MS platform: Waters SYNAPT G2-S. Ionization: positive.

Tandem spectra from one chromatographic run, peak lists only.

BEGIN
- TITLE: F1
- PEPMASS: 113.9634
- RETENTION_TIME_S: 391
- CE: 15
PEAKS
64.6387 <71>
65.9587 <64>
72.6904 <100>
102.0187 <79>
END

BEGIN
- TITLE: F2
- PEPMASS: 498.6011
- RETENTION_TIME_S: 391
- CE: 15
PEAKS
82.0648 <40>
129.8234 <42>
133.0767 <43>
148.0479 <36>
189.0235 <35>
190.2394 <60>
191.0693 <43>
199.1434 <40>
201.1098 <40>
216.1251 <100>
232.8277 <47>
244.9166 <42>
245.1486 <35>
264.9314 <41>
316.8384 <45>
320.1190 <34>
360.7607 <42>
415.1196 <41>
449.0464 <43>
464.7589 <39>
464.7725 <37>
498.5945 <83>
END

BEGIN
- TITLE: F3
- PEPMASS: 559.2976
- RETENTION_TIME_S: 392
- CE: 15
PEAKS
120.0575 <21>
163.0401 <32>
163.0508 <22>
164.9889 <21>
202.0563 <30>
215.0658 <25>
228.1128 <24>
235.0840 <29>
370.0967 <51>
384.6990 <37>
391.1845 <21>
427.1936 <25>
431.1790 <25>
450.6886 <25>
461.9109 <30>
481.2622 <24>
511.5711 <24>
512.0562 <25>
525.2802 <22>
537.7849 <23>
551.2911 <67>
559.2998 <100>
END

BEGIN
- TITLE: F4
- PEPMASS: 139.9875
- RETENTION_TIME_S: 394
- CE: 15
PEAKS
51.9314 <34>
52.0102 <27>
52.0772 <24>
53.8915 <28>
64.9677 <30>
71.0895 <56>
71.9546 <18>
74.9815 <48>
76.1023 <67>
76.8884 <20>
78.8841 <21>
81.9025 <20>
87.9105 <25>
87.9898 <18>
90.8728 <32>
91.9341 <29>
97.8843 <100>
115.9194 <20>
126.0517 <28>
126.8934 <21>
128.0153 <24>
128.8905 <26>
END

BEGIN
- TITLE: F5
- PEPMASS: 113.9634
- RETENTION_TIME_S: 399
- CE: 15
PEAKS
55.0757 <6>
66.0056 <6>
67.9552 <7>
68.9720 <7>
70.0871 <31>
70.9752 <24>
72.9385 <8>
72.9487 <26>
75.0489 <41>
76.9071 <22>
77.9397 <28>
79.8906 <20>
80.0979 <18>
85.9037 <40>
87.0227 <6>
93.0658 <32>
96.9684 <55>
98.8803 <7>
107.0605 <4>
108.0892 <4>
109.9253 <4>
112.0230 <100>
END

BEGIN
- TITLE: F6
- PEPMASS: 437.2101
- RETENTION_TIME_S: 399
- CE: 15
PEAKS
74.9601 <29>
168.9173 <71>
189.0506 <42>
210.9789 <28>
231.0769 <28>
273.2634 <73>
281.8342 <75>
302.0786 <32>
311.0806 <49>
321.1473 <32>
323.0312 <98>
325.0253 <75>
331.1206 <49>
347.1707 <47>
357.8253 <32>
371.1028 <31>
382.2353 <70>
389.2635 <36>
395.1721 <32>
408.6714 <50>
423.0600 <28>
437.2152 <100>
END

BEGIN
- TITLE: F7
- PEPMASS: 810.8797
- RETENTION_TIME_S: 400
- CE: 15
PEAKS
85.0384 <5>
101.0700 <5>
110.0706 <9>
120.0819 <9>
125.0018 <5>
129.1040 <10>
165.1002 <6>
184.0744 <100>
279.9470 <5>
397.7614 <5>
603.3054 <7>
603.4000 <6>
611.9284 <5>
648.7587 <9>
671.5903 <6>
681.2885 <5>
681.4189 <5>
704.8250 <5>
719.8464 <10>
744.0346 <8>
790.3644 <7>
792.2652 <9>
END

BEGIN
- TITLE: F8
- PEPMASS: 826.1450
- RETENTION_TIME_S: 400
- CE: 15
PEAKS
120.0840 <25>
139.0994 <30>
165.0662 <24>
184.0719 <31>
323.2576 <34>
346.1994 <34>
416.2770 <25>
492.7304 <25>
498.5971 <42>
592.3101 <61>
678.3190 <36>
683.0184 <26>
750.6393 <30>
768.5714 <28>
769.4862 <26>
769.5286 <29>
779.8920 <100>
789.1111 <41>
789.4471 <25>
808.0735 <34>
808.8971 <31>
819.3936 <31>
END

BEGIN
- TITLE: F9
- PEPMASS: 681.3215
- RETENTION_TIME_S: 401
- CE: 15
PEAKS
70.0667 <11>
156.0804 <16>
165.0460 <23>
173.8418 <18>
186.1053 <16>
202.8837 <100>
222.1215 <11>
309.3509 <12>
375.9778 <29>
421.1469 <73>
502.1589 <13>
504.2179 <11>
544.7832 <12>
578.5193 <15>
583.4080 <15>
591.2999 <12>
599.6161 <26>
625.2805 <22>
642.2956 <32>
674.7915 <12>
677.3118 <12>
681.3161 <14>
END

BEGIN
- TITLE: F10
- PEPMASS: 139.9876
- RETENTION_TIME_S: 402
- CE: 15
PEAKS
54.9060 <25>
54.9084 <11>
56.0613 <16>
56.9509 <13>
59.0715 <25>
63.9305 <31>
64.9177 <45>
64.9657 <12>
70.0065 <10>
71.0399 <47>
71.0913 <54>
73.0617 <100>
75.9396 <25>
77.9828 <18>
83.9647 <46>
89.0041 <25>
98.9607 <27>
118.1589 <14>
120.8605 <16>
123.9234 <13>
125.8890 <21>
136.0871 <15>
END

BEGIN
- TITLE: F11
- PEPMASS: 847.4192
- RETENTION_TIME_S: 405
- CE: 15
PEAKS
102.0534 <59>
120.0808 <77>
363.1381 <64>
648.8425 <51>
659.5541 <57>
661.9629 <68>
665.8707 <51>
680.6497 <52>
703.8102 <52>
721.2122 <59>
728.6348 <96>
728.9379 <61>
763.2697 <57>
765.4719 <66>
772.3965 <93>
775.9112 <78>
794.1328 <54>
810.2525 <98>
812.7145 <57>
815.0395 <61>
816.2812 <57>
834.7614 <100>
END

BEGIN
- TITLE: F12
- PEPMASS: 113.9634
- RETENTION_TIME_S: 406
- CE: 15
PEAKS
53.0605 <17>
55.0610 <11>
56.9273 <28>
61.0096 <16>
69.9118 <38>
70.0284 <36>
70.8795 <14>
70.8937 <34>
70.9839 <100>
71.9143 <23>
71.9501 <11>
73.0813 <21>
74.8995 <68>
74.9139 <49>
77.0655 <83>
82.1184 <32>
86.8762 <63>
97.9775 <76>
104.0108 <25>
109.0692 <14>
110.9603 <17>
112.0448 <17>
END

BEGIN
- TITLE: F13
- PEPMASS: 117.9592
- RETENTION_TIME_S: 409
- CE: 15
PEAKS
93.0573 <100>
END

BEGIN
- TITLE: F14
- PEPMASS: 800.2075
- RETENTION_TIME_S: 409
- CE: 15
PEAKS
86.0960 <20>
125.0036 <51>
161.0676 <20>
184.0751 <100>
213.1017 <31>
255.1050 <22>
289.1611 <34>
308.1597 <29>
368.9278 <36>
435.2120 <50>
453.2833 <25>
518.2729 <30>
587.2322 <24>
601.7810 <28>
622.4441 <24>
631.3732 <19>
653.2195 <20>
668.5381 <20>
681.4903 <19>
688.8560 <21>
721.3118 <27>
740.6776 <34>
END

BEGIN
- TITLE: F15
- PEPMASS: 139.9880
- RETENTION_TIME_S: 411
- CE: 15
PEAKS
55.0008 <30>
66.9786 <99>
67.9814 <81>
70.8988 <54>
70.9780 <29>
72.9290 <27>
73.9315 <63>
74.9373 <55>
76.9517 <38>
77.8778 <96>
80.9383 <44>
96.0709 <32>
97.0912 <63>
97.9720 <35>
98.0622 <28>
98.9633 <30>
107.9729 <74>
112.0698 <43>
114.8729 <100>
120.0678 <87>
124.9684 <52>
130.1740 <43>
END

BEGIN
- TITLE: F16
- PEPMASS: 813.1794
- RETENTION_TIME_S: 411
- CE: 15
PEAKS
86.0962 <8>
125.0011 <5>
139.9216 <16>
184.0726 <100>
185.0770 <9>
186.0781 <4>
761.5641 <4>
774.5173 <5>
790.7178 <6>
END

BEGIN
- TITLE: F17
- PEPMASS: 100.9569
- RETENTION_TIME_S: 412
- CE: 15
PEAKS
58.6163 <77>
79.2262 <100>
END

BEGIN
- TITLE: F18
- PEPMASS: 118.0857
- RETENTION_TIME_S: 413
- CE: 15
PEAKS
55.2569 <22>
97.1722 <31>
118.0850 <100>
END

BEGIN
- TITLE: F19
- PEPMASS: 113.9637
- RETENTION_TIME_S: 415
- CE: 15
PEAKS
112.2511 <100>
END

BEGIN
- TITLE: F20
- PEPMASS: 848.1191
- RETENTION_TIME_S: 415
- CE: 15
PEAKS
230.9293 <51>
251.1564 <21>
354.6667 <22>
413.8740 <41>
422.6894 <19>
438.7368 <100>
554.0547 <17>
564.4857 <17>
570.7382 <32>
619.8350 <21>
686.9874 <20>
712.6976 <26>
762.7363 <15>
767.2374 <23>
778.1159 <26>
784.5036 <17>
795.2423 <17>
796.6932 <19>
810.8929 <19>
824.1013 <17>
830.1139 <28>
838.7316 <19>
END

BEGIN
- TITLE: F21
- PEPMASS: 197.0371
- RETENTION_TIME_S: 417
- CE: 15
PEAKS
72.9369 <10>
73.9393 <17>
97.9328 <12>
112.9660 <12>
113.9619 <17>
113.9654 <6>
114.9689 <21>
115.9639 <27>
124.0242 <23>
131.0607 <15>
131.9731 <16>
133.0776 <100>
134.1057 <10>
139.0540 <25>
141.0021 <10>
149.0189 <20>
151.0344 <13>
161.0198 <19>
167.0037 <17>
179.0278 <37>
179.0808 <12>
END

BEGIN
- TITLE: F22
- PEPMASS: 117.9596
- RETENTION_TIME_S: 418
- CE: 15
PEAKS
118.0848 <100>
END

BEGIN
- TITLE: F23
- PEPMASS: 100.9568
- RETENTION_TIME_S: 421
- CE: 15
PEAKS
54.4417 <100>
END

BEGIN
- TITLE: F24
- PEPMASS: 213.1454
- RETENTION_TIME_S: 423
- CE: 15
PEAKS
86.9292 <100>
96.9886 <45>
145.0364 <6>
173.0824 <8>
174.8437 <6>
181.0479 <5>
192.8710 <11>
197.8870 <5>
202.0564 <6>
END

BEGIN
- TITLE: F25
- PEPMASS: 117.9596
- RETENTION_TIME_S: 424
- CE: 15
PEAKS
71.3734 <100>
END

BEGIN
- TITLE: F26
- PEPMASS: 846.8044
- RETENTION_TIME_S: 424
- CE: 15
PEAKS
120.0825 <4>
209.1070 <5>
258.1577 <4>
366.2594 <5>
385.1530 <6>
453.2245 <6>
480.1595 <4>
483.1487 <8>
521.0163 <100>
521.1089 <5>
607.2508 <7>
618.4882 <6>
624.3374 <4>
642.2065 <11>
653.8373 <8>
689.2936 <6>
713.5432 <7>
728.8178 <5>
800.4336 <10>
801.6619 <13>
813.2833 <11>
825.9747 <9>
END

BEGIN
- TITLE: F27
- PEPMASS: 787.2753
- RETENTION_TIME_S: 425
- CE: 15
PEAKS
86.0973 <20>
124.9973 <5>
184.0730 <100>
185.0756 <6>
529.1740 <8>
649.6438 <5>
692.7573 <5>
697.6873 <7>
731.1182 <13>
752.4037 <9>
END

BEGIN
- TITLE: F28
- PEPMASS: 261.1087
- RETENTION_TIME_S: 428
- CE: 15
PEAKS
53.0445 <91>
64.9850 <25>
66.9182 <21>
66.9380 <82>
71.9668 <54>
73.8752 <48>
73.8992 <38>
78.0594 <41>
79.9372 <79>
80.9158 <72>
83.9663 <27>
84.0149 <73>
105.0532 <47>
139.9641 <22>
141.0523 <23>
163.0310 <22>
164.0397 <100>
165.0457 <52>
194.8520 <29>
204.0504 <32>
245.0755 <30>
261.1104 <49>
END

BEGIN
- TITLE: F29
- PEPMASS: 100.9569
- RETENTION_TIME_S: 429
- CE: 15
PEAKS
72.2013 <18>
83.3241 <100>
END

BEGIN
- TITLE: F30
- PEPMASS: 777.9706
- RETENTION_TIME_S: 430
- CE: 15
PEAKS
97.9505 <100>
170.8041 <12>
205.0462 <5>
211.1196 <10>
278.1097 <6>
286.6860 <7>
327.1948 <7>
342.1836 <6>
361.6848 <8>
424.2096 <6>
435.1922 <6>
458.7684 <8>
467.1732 <10>
543.0213 <7>
583.9377 <13>
587.0025 <7>
646.3905 <6>
657.7311 <10>
687.0612 <15>
705.5792 <6>
719.3795 <8>
768.9160 <9>
END

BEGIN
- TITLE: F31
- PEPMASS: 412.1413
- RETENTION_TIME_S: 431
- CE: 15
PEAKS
61.0301 <7>
73.9498 <6>
76.9776 <7>
79.1111 <8>
82.0294 <24>
90.1124 <6>
102.0069 <6>
124.0762 <7>
229.9618 <6>
248.1030 <100>
249.1028 <11>
302.1422 <6>
319.3805 <4>
337.6881 <4>
369.1514 <4>
371.7299 <7>
388.0476 <5>
398.6558 <5>
END

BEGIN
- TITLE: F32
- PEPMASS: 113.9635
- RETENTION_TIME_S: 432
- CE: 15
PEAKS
82.8848 <19>
88.0210 <20>
104.3381 <16>
110.1394 <100>
END

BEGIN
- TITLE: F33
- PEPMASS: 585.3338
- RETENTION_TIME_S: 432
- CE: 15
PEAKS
123.1178 <12>
159.0647 <17>
195.0748 <18>
202.1072 <19>
216.1226 <100>
217.1230 <10>
218.0854 <10>
228.1615 <9>
295.2078 <10>
298.2009 <7>
318.7545 <9>
324.2168 <31>
338.7976 <6>
371.2055 <6>
453.3015 <14>
483.1887 <8>
494.1438 <10>
494.8286 <7>
521.6000 <7>
523.9524 <9>
537.5267 <8>
585.3348 <72>
END

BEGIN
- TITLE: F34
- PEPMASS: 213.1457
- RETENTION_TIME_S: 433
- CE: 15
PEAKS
66.0346 <40>
70.9577 <13>
96.9576 <18>
96.9619 <21>
107.0724 <25>
114.9745 <21>
131.0632 <30>
132.0784 <32>
134.0155 <44>
155.8680 <33>
157.0874 <20>
171.1064 <30>
186.1504 <16>
187.1292 <25>
189.0481 <41>
189.2234 <15>
190.0887 <34>
207.8012 <100>
213.1437 <36>
END

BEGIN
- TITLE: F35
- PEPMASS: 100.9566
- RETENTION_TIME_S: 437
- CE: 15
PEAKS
100.8143 <100>
END

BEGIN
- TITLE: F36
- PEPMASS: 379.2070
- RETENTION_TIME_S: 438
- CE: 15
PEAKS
118.0664 <39>
135.1207 <35>
142.9346 <39>
155.0715 <100>
160.9414 <30>
184.8966 <27>
189.1698 <26>
196.8248 <49>
199.0285 <68>
202.9982 <26>
212.1199 <27>
214.8279 <25>
220.8339 <27>
260.8210 <31>
278.3228 <36>
278.8448 <28>
282.8367 <31>
285.3241 <39>
298.8460 <40>
362.1868 <39>
372.7799 <25>
377.0672 <30>
END

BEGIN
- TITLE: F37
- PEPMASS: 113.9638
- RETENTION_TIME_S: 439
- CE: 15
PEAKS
52.0227 <23>
53.9204 <62>
56.0021 <25>
58.8922 <15>
63.0761 <31>
63.0849 <10>
65.0350 <16>
67.0947 <51>
67.9066 <21>
70.0984 <21>
70.8765 <51>
70.9840 <11>
75.1033 <64>
76.9341 <100>
77.0931 <58>
77.9666 <52>
77.9804 <50>
92.9466 <10>
97.9497 <15>
99.9961 <26>
100.9088 <26>
110.1278 <11>
END

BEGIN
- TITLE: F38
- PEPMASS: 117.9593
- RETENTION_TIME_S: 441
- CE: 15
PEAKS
105.4998 <100>
END

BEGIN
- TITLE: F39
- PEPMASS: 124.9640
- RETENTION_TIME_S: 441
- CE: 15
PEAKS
65.6545 <91>
102.0456 <100>
107.5468 <91>
END

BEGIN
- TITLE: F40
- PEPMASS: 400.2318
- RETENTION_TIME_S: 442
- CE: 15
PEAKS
67.0555 <9>
81.0692 <5>
88.0224 <10>
107.0759 <4>
114.9196 <4>
167.9909 <5>
202.1108 <6>
242.9238 <6>
248.7963 <7>
249.1142 <4>
275.1298 <20>
288.9408 <5>
300.1229 <4>
300.8759 <6>
306.0837 <5>
312.2236 <9>
321.2056 <5>
340.2741 <5>
392.8648 <15>
393.3403 <7>
394.2250 <11>
400.2286 <100>
END

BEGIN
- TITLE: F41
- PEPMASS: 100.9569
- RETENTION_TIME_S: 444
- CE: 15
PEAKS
80.5494 <100>
END

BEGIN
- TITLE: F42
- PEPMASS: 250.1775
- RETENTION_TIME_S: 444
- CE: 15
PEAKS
72.9366 <27>
91.0568 <12>
132.9042 <100>
140.9108 <60>
142.9651 <29>
145.0332 <11>
149.0032 <27>
150.9163 <12>
151.8674 <17>
167.0036 <17>
167.8606 <33>
171.9314 <16>
178.9097 <17>
185.8719 <33>
186.9827 <11>
190.9338 <14>
192.8909 <14>
192.9954 <14>
193.1230 <17>
193.9288 <12>
211.8314 <25>
235.8219 <19>
END

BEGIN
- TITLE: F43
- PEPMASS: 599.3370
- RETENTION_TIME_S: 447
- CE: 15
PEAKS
93.0719 <48>
94.0640 <63>
109.0485 <63>
112.0790 <48>
182.0224 <48>
202.1030 <57>
221.0758 <51>
224.0871 <43>
237.0788 <57>
275.1310 <62>
321.1700 <62>
361.0765 <44>
365.1103 <51>
369.6928 <100>
376.8759 <63>
383.1942 <75>
396.7545 <46>
436.8465 <57>
486.8595 <54>
491.1655 <49>
533.0680 <59>
542.7114 <46>
END

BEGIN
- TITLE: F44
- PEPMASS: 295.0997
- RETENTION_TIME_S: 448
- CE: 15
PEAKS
103.0427 <23>
106.0673 <30>
107.0852 <27>
108.0381 <26>
115.9641 <27>
119.0620 <21>
132.9992 <21>
133.0743 <65>
133.0795 <43>
134.0779 <23>
136.0231 <35>
140.9174 <20>
162.9473 <22>
163.0315 <100>
164.0736 <23>
184.8885 <25>
198.9072 <23>
222.0909 <22>
236.1145 <23>
255.0995 <22>
265.9216 <22>
295.0987 <56>
END

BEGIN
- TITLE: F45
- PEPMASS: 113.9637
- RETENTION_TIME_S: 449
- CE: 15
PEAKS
113.8659 <100>
END

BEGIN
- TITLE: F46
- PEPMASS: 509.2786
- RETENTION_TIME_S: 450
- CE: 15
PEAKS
98.9964 <100>
134.1727 <20>
141.0134 <28>
165.0436 <24>
202.1051 <30>
203.0685 <24>
225.9927 <20>
241.1021 <20>
242.1071 <19>
267.0529 <18>
269.0764 <17>
286.0031 <23>
288.7667 <35>
350.7639 <44>
360.3161 <24>
373.2739 <26>
408.6731 <44>
408.7191 <17>
414.4476 <18>
469.1799 <34>
485.9532 <20>
509.2822 <51>
END

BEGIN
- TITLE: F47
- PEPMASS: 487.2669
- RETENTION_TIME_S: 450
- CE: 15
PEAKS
165.0468 <100>
182.9025 <31>
184.8867 <30>
185.8608 <36>
200.0347 <70>
235.8051 <46>
243.1202 <54>
259.0997 <34>
262.0543 <41>
280.7686 <40>
299.6903 <26>
301.1034 <47>
310.7485 <34>
331.7188 <59>
338.8605 <47>
348.7151 <28>
365.1388 <37>
372.2903 <26>
390.0787 <26>
391.2320 <30>
401.2056 <31>
415.4917 <31>
END

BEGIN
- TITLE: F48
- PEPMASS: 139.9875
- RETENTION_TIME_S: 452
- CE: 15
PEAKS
98.9610 <100>
99.9469 <26>
100.9568 <42>
115.0540 <34>
END

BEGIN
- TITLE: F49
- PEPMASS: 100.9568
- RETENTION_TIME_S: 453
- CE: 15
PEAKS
63.0999 <100>
END

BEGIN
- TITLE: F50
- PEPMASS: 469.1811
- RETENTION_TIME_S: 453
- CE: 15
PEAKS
128.0611 <48>
136.0577 <56>
163.1140 <59>
165.0465 <78>
169.0435 <70>
181.0307 <48>
183.1149 <100>
205.0824 <41>
241.2372 <44>
264.8070 <44>
266.9754 <81>
273.1729 <87>
278.8079 <57>
326.2195 <49>
327.2265 <54>
329.8020 <44>
336.8041 <81>
340.3225 <63>
357.2494 <62>
367.9766 <73>
368.7746 <52>
405.2276 <97>
END

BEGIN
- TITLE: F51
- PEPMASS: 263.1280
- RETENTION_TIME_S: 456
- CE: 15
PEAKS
106.0654 <3>
131.0598 <5>
146.0709 <2>
220.0866 <4>
221.0929 <2>
222.1007 <2>
247.0972 <50>
248.1040 <46>
249.1073 <8>
261.1117 <3>
263.1283 <100>
END

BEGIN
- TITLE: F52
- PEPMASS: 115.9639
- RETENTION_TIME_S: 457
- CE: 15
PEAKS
71.3467 <7>
81.2093 <28>
105.6288 <100>
END

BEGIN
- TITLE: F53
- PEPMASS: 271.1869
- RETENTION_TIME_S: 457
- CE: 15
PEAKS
93.8952 <14>
124.0911 <11>
130.9100 <4>
132.9019 <13>
136.0845 <7>
144.9258 <4>
160.8838 <11>
163.9953 <11>
171.9099 <5>
173.9328 <10>
187.1237 <10>
195.9765 <24>
204.1033 <11>
213.1138 <9>
214.1590 <19>
226.0406 <8>
228.1492 <6>
236.9969 <9>
258.1237 <7>
258.9643 <6>
260.9799 <15>
271.1852 <100>
END

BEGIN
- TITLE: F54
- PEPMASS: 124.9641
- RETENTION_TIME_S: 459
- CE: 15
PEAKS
52.4274 <100>
95.3824 <61>
END

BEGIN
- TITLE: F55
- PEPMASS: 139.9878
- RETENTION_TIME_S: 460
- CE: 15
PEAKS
58.9417 <17>
61.0390 <100>
63.9987 <71>
64.0110 <18>
70.9533 <31>
73.9198 <62>
75.9698 <17>
76.9665 <16>
79.0088 <29>
81.8690 <55>
81.9213 <60>
90.8774 <22>
92.9455 <15>
94.8750 <17>
98.9594 <73>
98.9620 <31>
100.9271 <18>
100.9563 <48>
102.0378 <22>
116.1070 <18>
131.1733 <23>
132.0810 <44>
END

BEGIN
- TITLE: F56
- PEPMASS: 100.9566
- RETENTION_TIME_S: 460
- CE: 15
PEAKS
51.5793 <60>
55.0448 <100>
75.1409 <84>
END

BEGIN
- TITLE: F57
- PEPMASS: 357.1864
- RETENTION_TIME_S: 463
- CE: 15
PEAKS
61.0124 <1>
357.1859 <100>
END

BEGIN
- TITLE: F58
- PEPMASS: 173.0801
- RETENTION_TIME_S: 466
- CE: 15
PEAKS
65.0404 <44>
86.0048 <58>
117.1044 <77>
129.0667 <41>
131.0607 <21>
132.0547 <19>
136.0221 <71>
141.0715 <20>
144.0830 <69>
145.0908 <31>
149.0242 <87>
158.0973 <28>
161.8106 <100>
END

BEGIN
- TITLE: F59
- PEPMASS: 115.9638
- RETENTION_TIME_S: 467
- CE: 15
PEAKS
77.0406 <100>
END

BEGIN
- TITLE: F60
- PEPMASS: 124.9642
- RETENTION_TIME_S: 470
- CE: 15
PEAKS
66.8472 <100>
114.9220 <100>
END

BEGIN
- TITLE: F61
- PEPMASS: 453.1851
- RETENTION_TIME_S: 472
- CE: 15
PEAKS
68.9039 <4>
76.8859 <5>
76.9895 <3>
93.9979 <3>
105.9819 <7>
147.1877 <3>
159.0483 <4>
173.0620 <3>
184.0738 <2>
210.7631 <3>
229.8323 <3>
257.1188 <3>
259.0979 <2>
293.0768 <2>
299.7971 <2>
317.1007 <2>
372.2485 <5>
398.7290 <3>
416.1548 <3>
424.8297 <2>
451.2122 <4>
453.1874 <100>
END

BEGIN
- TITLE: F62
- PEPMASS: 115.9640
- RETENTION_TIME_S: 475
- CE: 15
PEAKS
62.2605 <100>
END

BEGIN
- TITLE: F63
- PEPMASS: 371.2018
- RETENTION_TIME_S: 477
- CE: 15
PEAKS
93.0716 <2>
165.0501 <6>
196.9254 <2>
226.0652 <6>
229.8357 <3>
232.8279 <3>
241.1031 <3>
255.2260 <8>
255.2390 <5>
263.1304 <6>
263.8164 <4>
264.0250 <3>
265.2697 <2>
268.8411 <2>
272.8661 <4>
273.8562 <5>
287.0979 <2>
290.8168 <2>
292.2086 <2>
299.1857 <3>
324.3616 <6>
371.2031 <100>
END
